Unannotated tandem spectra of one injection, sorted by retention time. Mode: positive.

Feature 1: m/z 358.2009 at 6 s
98.977 3
152.061 3
229.040 4
256.964 74
297.992 5
313.143 6
317.022 3
341.094 100
341.201 3
358.202 16

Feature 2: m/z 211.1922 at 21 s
88.073 28
88.109 100
127.053 15
149.052 5
151.067 6
165.043 6
165.057 5
169.052 6
169.099 27
193.077 6

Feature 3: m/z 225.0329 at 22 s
82.944 17
98.922 7
104.952 100
104.992 70
112.896 73
120.924 13
135.000 14
164.972 71
164.992 21
210.078 17

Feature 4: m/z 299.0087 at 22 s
130.938 27
135.002 100
135.081 24
187.000 26
211.122 23
212.127 19
217.084 19
225.104 25
271.144 39
299.008 51

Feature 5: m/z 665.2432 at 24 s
316.917 21
443.144 19
485.072 19
485.116 21
529.207 28
587.219 22
605.240 61
629.223 17
647.227 35
665.251 100

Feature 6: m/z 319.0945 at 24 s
94.930 2
136.940 34
138.938 55
218.943 14
220.905 1
220.941 29
234.918 3
236.916 16
274.911 2
319.095 100

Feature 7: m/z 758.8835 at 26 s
218.942 14
234.918 14
300.942 25
316.920 36
480.921 31
562.934 26
578.909 62
660.919 22
699.129 23
758.887 100

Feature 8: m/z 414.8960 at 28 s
119.085 100
133.067 4
135.079 10
136.939 20
218.941 12
234.915 9
281.146 3
316.917 18
354.937 9
414.901 18

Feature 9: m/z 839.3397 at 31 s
425.136 36
453.166 100
839.338 13

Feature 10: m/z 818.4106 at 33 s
119.085 11
135.080 3
281.138 6
387.180 27
404.207 16
415.212 100
432.238 48
818.411 25

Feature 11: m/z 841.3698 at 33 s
425.135 11
426.140 15
427.136 27
453.167 34
454.172 56
455.169 100

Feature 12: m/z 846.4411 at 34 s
119.085 14
135.080 5
281.138 12
295.117 4
397.201 4
415.210 100
432.237 47
846.441 19

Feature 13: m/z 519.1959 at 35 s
437.194 100
453.173 2
459.172 3
519.197 17

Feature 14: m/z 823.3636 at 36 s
409.162 26
437.193 100
823.366 31

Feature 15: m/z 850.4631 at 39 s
119.086 21
415.213 33
416.215 69
417.217 100
418.220 70
419.223 28
433.241 39
434.245 45
435.245 35
850.453 86

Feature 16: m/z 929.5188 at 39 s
415.211 4
416.210 4
453.162 3
513.178 13
514.181 20
514.316 77
515.182 17
515.318 100
867.360 21
869.369 8

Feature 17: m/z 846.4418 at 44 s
119.085 11
135.080 4
281.139 10
295.118 3
397.201 3
415.211 100
432.237 32
846.442 13

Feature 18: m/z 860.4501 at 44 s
119.087 11
133.102 5
281.139 7
295.118 5
415.210 47
429.228 100
432.235 22
446.253 57
474.259 7
860.460 20

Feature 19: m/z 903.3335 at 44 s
319.086 2
355.064 2
437.193 2
453.159 20
488.272 2
489.134 55
489.315 2
489.356 2
867.362 42
903.341 100

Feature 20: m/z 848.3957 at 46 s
119.085 16
120.088 6
281.137 7
282.141 5
415.211 68
416.215 100
417.218 65
432.238 18
433.241 26
434.244 18

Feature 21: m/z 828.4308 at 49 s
119.085 13
263.128 13
397.202 95
414.228 100
415.211 27
432.239 8
460.267 15
828.434 29

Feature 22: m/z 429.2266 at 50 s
119.086 34
133.063 3
133.103 17
135.080 5
281.144 6
309.172 6
313.124 16
369.182 31
385.240 3
429.227 100

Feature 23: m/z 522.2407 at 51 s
260.990 6
337.022 10
385.164 3
393.087 38
437.195 4
449.150 100
505.221 12
522.244 22

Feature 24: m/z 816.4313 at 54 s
119.085 8
133.064 12
251.126 55
281.138 9
385.199 39
402.226 29
415.210 100
419.185 4
432.236 28
816.433 36

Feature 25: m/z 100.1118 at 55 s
53.043 5
55.058 100
83.088 69
100.115 63

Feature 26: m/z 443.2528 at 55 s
59.063 24
100.114 3
119.085 7
264.129 2
279.128 2
389.340 8
398.208 10
407.355 4
425.360 2
443.256 100

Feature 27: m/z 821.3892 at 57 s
407.182 100
423.159 2
437.193 97
453.166 8
761.255 2
761.322 2
803.350 2
821.388 46

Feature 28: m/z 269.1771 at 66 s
98.985 80
100.989 100
155.047 13
156.048 12
157.048 22
168.099 12
191.177 7
212.113 10
213.115 22
269.176 96

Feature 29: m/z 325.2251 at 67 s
59.063 86
88.111 5
208.171 12
223.107 12
238.160 6
265.152 14
280.162 6
307.260 5
308.255 7
325.225 100

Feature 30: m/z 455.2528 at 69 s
59.063 48
100.113 2
119.086 5
263.120 2
391.357 4
401.344 2
419.332 2
419.349 4
437.360 2
455.253 100

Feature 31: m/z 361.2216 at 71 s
111.006 20
129.018 81
139.003 18
185.080 98
213.076 9
240.986 38
259.155 66
287.144 10
301.047 9
361.225 100

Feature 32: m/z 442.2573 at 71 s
100.113 4
119.086 16
133.063 6
135.079 6
199.108 2
207.103 4
263.127 23
397.202 100
425.332 3
442.257 52

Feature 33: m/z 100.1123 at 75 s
53.043 4
55.058 100
83.088 71
100.115 58

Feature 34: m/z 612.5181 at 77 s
100.113 21
317.266 4
356.225 2
552.367 6
577.449 2
577.476 3
595.428 2
595.469 2
595.500 2
612.521 100

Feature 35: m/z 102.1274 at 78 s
58.069 8
60.048 68
60.084 17
74.098 5
102.129 100

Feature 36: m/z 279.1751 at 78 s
98.976 100
149.023 94
158.996 53
159.032 70
173.052 8
201.047 52
205.086 13
219.018 8
219.055 18
219.091 20

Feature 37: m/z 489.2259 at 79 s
59.063 26
119.086 4
133.065 3
249.111 4
250.116 5
309.166 3
392.340 2
416.217 4
472.285 3
489.227 100

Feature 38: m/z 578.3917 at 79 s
104.107 2
184.073 10
451.168 4
502.332 4
520.340 100
561.278 5
578.391 18

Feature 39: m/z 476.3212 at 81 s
74.098 56
308.131 1
393.215 2
419.082 1
431.174 31
435.116 7
459.290 2
476.322 100

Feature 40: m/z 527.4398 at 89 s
59.063 23
125.107 3
425.214 3
426.153 2
426.214 2
491.306 2
492.371 3
509.289 2
510.388 2
527.440 100

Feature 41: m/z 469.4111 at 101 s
89.060 22
133.086 28
134.088 10
177.110 14
178.115 8
283.175 100
284.179 99
415.359 18
433.366 22
452.366 71

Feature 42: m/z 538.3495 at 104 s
100.113 27
263.130 7
305.176 21
393.293 7
439.243 28
465.172 9
485.398 12
503.408 41
521.419 43
538.353 100

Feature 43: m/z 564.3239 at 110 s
100.112 16
220.123 6
235.148 42
237.163 9
313.136 6
331.146 24
339.249 15
340.253 22
465.220 16
564.322 100

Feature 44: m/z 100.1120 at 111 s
53.042 4
55.058 100
83.088 69
100.114 59

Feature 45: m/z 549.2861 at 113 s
59.062 8
119.086 5
120.088 3
184.072 2
264.133 2
437.188 3
490.242 2
531.364 2
532.277 32
549.283 100

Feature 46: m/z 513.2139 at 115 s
184.072 4
185.076 3
186.077 5
250.982 3
432.380 3
442.375 3
457.151 100
495.351 5
496.402 5
513.214 39

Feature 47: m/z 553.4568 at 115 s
59.062 15
88.111 11
236.146 9
371.231 5
419.179 8
493.169 9
493.307 17
517.449 6
536.323 6
553.456 100

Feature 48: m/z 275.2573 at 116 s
57.072 7
98.977 9
107.073 12
113.952 47
154.978 100
191.091 13
215.039 28
216.059 14
256.968 65
257.159 15

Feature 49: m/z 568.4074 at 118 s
100.112 2
104.107 2
184.073 11
492.344 7
510.356 100
568.407 16

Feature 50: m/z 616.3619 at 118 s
100.113 5
133.085 8
328.196 5
415.253 8
416.256 23
417.257 21
517.256 7
534.355 6
557.156 19
616.362 100

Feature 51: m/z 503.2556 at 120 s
83.049 4
133.064 3
175.015 5
227.046 8
283.111 7
313.119 35
369.177 8
435.173 5
447.195 53
503.254 100

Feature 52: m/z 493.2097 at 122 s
215.142 7
223.051 13
271.205 11
279.114 13
321.028 19
335.178 27
377.090 37
433.154 100
434.278 6
493.215 5

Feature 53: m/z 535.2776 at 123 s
244.993 4
321.029 3
336.184 5
377.086 12
378.094 11
433.153 39
434.157 100
479.211 5
490.219 7
535.278 78

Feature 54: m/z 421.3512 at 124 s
89.061 24
185.082 34
186.083 21
239.147 100
256.998 43
320.199 24
330.163 22
403.325 29
404.233 38
404.249 41

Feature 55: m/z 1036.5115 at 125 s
119.086 4
397.200 6
411.181 3
531.275 100
548.300 41
1036.508 33

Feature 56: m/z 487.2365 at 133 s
151.052 3
197.012 2
217.099 9
235.111 22
281.068 16
319.128 2
431.187 1
443.321 3
444.263 1
487.239 100

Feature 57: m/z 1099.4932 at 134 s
510.371 5
569.230 100
979.591 5
1003.197 10
1063.723 5

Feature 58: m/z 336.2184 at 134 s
253.127 2
294.186 2
295.195 100
319.278 2
336.222 12

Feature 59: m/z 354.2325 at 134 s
88.110 5
100.112 7
103.078 4
175.133 5
271.138 3
295.194 100
296.198 7
313.205 4
337.300 11
354.231 49

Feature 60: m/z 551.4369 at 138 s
59.064 14
119.086 17
120.087 11
237.163 7
238.167 9
295.187 5
310.136 5
533.464 7
534.287 78
551.441 100

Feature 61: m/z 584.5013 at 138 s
89.061 10
133.086 24
177.111 16
221.137 4
265.165 3
283.175 3
327.201 5
371.228 100
567.448 15

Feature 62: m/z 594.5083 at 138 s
100.113 20
215.163 2
279.234 7
477.397 3
523.448 3
541.460 5
559.470 33
576.469 6
577.484 13
594.504 100

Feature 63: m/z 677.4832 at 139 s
100.110 3
184.074 6
185.078 2
579.523 3
617.183 25
617.462 4
633.398 2
639.447 4
639.465 2
677.475 100

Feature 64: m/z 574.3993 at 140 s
100.113 16
119.087 5
421.215 5
423.219 2
514.322 5
539.279 11
539.449 2
556.439 3
557.289 11
574.401 100

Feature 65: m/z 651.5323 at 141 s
59.063 10
184.072 37
185.077 9
321.216 2
369.152 2
591.295 4
591.459 4
593.479 2
634.350 2
651.528 100

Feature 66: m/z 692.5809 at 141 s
100.112 11
184.073 2
295.120 3
541.310 3
575.467 3
593.483 2
632.423 7
633.445 2
675.387 5
692.580 100

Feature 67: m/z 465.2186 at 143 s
197.071 11
220.124 34
223.149 16
235.148 100
237.163 19
281.108 12
299.129 11
331.144 94
361.199 15
405.217 23

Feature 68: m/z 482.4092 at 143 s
223.149 6
235.148 25
283.172 13
310.312 7
321.212 23
331.145 32
341.306 100
422.297 10
464.313 33
465.225 14

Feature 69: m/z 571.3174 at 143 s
59.063 9
215.133 4
281.248 5
312.290 4
429.983 7
451.317 4
511.182 9
511.315 6
553.432 5
571.310 100

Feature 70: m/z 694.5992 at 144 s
100.113 13
184.072 1
279.232 1
577.479 1
579.535 17
595.497 1
633.441 2
634.310 1
634.445 22
694.598 100

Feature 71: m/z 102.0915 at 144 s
58.068 10
60.047 100
60.084 11
74.097 5
102.093 80

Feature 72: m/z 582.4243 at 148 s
104.106 2
184.072 8
300.289 5
506.357 5
524.370 100
582.427 16

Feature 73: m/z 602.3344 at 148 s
100.112 9
321.017 2
321.259 1
322.267 1
377.090 4
433.155 30
532.262 1
541.228 1
600.429 1
602.337 100

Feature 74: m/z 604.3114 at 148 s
74.098 2
100.114 1
102.130 1
321.209 20
322.215 22
433.145 1
487.281 1
531.269 2
546.356 2
604.312 100

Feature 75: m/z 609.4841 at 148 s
184.075 3
327.227 100
489.334 8
510.309 3
510.351 3
549.215 4
573.471 4
574.450 7
591.447 3
592.467 8

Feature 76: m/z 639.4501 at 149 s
339.030 4
393.076 4
395.088 4
470.123 4
526.182 9
527.185 16
582.249 19
583.248 84
622.314 17
639.452 100

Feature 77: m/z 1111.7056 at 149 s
473.366 2
474.373 3
475.372 7
487.282 6
546.353 100
659.288 8
660.271 2
737.404 2
737.432 3
1111.694 59

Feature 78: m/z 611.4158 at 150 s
279.238 2
280.236 1
491.346 1
524.371 5
558.465 3
575.471 1
576.472 12
593.486 1
594.483 7
611.418 100

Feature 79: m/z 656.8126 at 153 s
525.179 6
527.189 7
581.244 24
582.245 9
583.248 39
637.306 78
639.312 100
640.316 10
654.332 11
656.810 26

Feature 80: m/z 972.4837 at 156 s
581.243 12
637.305 100
638.312 3
654.331 30
972.480 26

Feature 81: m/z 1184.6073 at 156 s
119.085 2
397.201 5
411.180 3
531.274 100
548.300 12
637.304 8
654.329 3
1184.599 47

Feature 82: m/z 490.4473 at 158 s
55.058 1
83.087 2
100.113 28
195.123 1
309.212 6
310.214 11
369.234 1
370.238 5
430.248 2
490.446 100

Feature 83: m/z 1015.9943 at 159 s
100.112 3
637.303 5
638.301 3
639.310 3
659.285 100
660.288 2
736.410 79
737.414 4
738.428 3
1015.998 81

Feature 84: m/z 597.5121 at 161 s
100.112 31
281.248 45
317.269 21
404.363 14
419.359 14
526.473 16
537.283 18
561.484 66
562.495 53
579.493 100

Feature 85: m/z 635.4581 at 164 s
59.064 1
337.204 3
353.201 1
355.215 22
515.347 1
532.264 1
536.290 1
553.254 7
633.431 1
635.456 100

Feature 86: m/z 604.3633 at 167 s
74.098 22
119.085 2
323.277 5
324.282 2
463.343 2
531.279 7
544.367 1
587.440 1
602.419 1
604.363 100

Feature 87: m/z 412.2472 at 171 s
59.063 3
83.087 11
88.109 2
88.118 4
100.113 91
133.063 4
313.145 4
325.287 8
395.389 2
412.249 100

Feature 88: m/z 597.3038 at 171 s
59.063 10
281.248 8
299.258 3
317.272 6
455.139 4
537.289 4
562.484 13
579.501 11
580.490 4
597.307 100

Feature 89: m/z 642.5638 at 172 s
245.227 16
263.239 29
281.248 100
299.259 19
317.268 67
361.234 12
402.326 11
522.376 28
597.511 14
625.487 68

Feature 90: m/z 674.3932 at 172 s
100.113 20
184.073 4
377.093 4
433.156 21
532.261 4
561.057 2
575.469 2
614.181 9
614.323 2
674.401 100

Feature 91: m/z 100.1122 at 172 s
53.042 4
55.058 100
83.088 72
100.114 57

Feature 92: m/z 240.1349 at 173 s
85.042 30
110.021 5
127.087 59
149.023 5
180.985 5
198.089 16
198.122 7
223.091 4
223.120 8
240.134 100

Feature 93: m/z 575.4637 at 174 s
265.214 3
279.116 4
335.178 9
377.092 9
433.152 49
433.338 3
521.441 3
539.451 9
557.456 28
575.464 100

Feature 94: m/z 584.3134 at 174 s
100.113 4
159.079 19
175.014 4
231.076 5
253.121 3
483.197 7
531.459 5
539.256 83
567.461 5
584.313 100

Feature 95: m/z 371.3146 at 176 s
59.062 21
59.069 15
88.114 35
100.114 11
129.056 45
241.178 18
270.109 8
353.307 29
354.317 23
371.312 100

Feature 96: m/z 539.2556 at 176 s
107.049 9
131.088 5
159.080 33
231.076 12
253.128 9
457.222 5
483.193 15
486.398 7
522.431 16
539.255 100

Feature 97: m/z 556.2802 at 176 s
159.079 19
231.077 6
357.068 19
371.097 11
371.227 20
372.105 8
373.099 26
483.194 6
539.258 100
556.274 41

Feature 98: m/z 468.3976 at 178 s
100.114 5
283.174 41
317.276 5
345.284 5
387.360 5
405.373 26
415.355 54
433.371 64
451.377 28
468.395 100

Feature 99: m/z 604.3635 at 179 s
74.098 24
229.008 2
324.281 3
435.169 5
531.252 2
531.274 8
544.374 2
587.289 2
587.325 10
604.361 100

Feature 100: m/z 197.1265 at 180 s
113.036 64
113.070 5
113.953 12
137.905 6
141.093 7
152.924 10
155.082 47
155.980 8
179.145 9
197.129 100

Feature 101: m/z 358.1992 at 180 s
100.113 3
149.025 4
152.060 4
165.064 7
167.083 3
196.921 5
256.965 30
313.141 8
341.093 100
358.204 16

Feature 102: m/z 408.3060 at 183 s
149.022 100
167.034 25
195.124 33
221.175 43
250.174 28
279.158 19
391.273 39
391.292 46
391.339 28
408.306 100

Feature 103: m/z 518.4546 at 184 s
100.113 73
223.053 17
338.201 100
398.209 19
398.248 31
458.222 17
458.256 20
458.290 28
459.240 17
501.411 18

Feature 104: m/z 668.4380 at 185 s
309.210 35
310.213 25
323.224 59
324.230 50
383.245 10
384.249 9
569.381 7
607.499 12
608.498 100
668.438 12

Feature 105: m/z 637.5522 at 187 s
184.072 12
293.206 11
337.026 7
353.197 8
355.215 7
357.196 8
517.346 11
525.181 29
581.246 100
637.552 51

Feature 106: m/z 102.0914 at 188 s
58.068 9
60.048 100
60.085 13
72.083 4
74.099 7
102.093 88

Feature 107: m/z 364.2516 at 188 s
95.086 3
253.254 6
254.252 7
255.258 16
323.226 94
327.288 9
329.296 100
346.307 6
347.307 77
364.249 21

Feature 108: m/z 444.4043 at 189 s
83.088 3
100.112 36
309.210 8
310.212 27
323.227 34
324.228 100
383.250 3
384.249 20
384.289 5
444.403 32

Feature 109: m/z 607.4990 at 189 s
165.089 3
323.225 100
341.237 3
431.383 11
589.507 2
607.495 93

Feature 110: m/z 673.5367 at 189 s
329.242 100
367.281 20
389.261 6
613.503 8
673.532 76

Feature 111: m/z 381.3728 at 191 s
163.148 24
195.173 14
254.155 13
279.270 14
298.156 39
323.225 100
363.340 39
363.357 55
364.248 16
381.376 85

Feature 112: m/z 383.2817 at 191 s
323.226 100

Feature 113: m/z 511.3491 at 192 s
59.063 22
184.075 2
344.229 2
347.240 2
347.260 3
412.242 1
451.265 2
451.363 3
493.368 3
511.349 100

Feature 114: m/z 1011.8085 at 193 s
383.240 5
653.504 8
667.519 90
667.557 2
727.516 9
727.534 9
727.562 2
951.697 7
951.741 2
1011.807 100

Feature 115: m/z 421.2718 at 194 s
113.000 17
169.025 75
257.000 8
300.998 4
326.040 4
338.195 4
338.968 4
339.205 5
404.238 6
421.272 100

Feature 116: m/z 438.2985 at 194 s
113.000 12
169.026 74
239.149 3
421.271 100
438.297 27

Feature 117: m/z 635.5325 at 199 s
59.063 11
100.113 2
276.098 2
337.204 2
355.214 13
536.351 2
575.366 2
575.400 2
618.433 3
635.538 100

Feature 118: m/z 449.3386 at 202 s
59.062 59
222.945 2
350.207 2
350.337 2
366.203 5
367.292 2
389.255 4
414.331 8
432.340 7
449.336 100

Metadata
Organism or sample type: Homo sapiens
Sample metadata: clinical group: scleroderma with PAH; material: plasma; method: reversed-phase LC-MS, positive mode, QTOF; treatment: peak exercise
Data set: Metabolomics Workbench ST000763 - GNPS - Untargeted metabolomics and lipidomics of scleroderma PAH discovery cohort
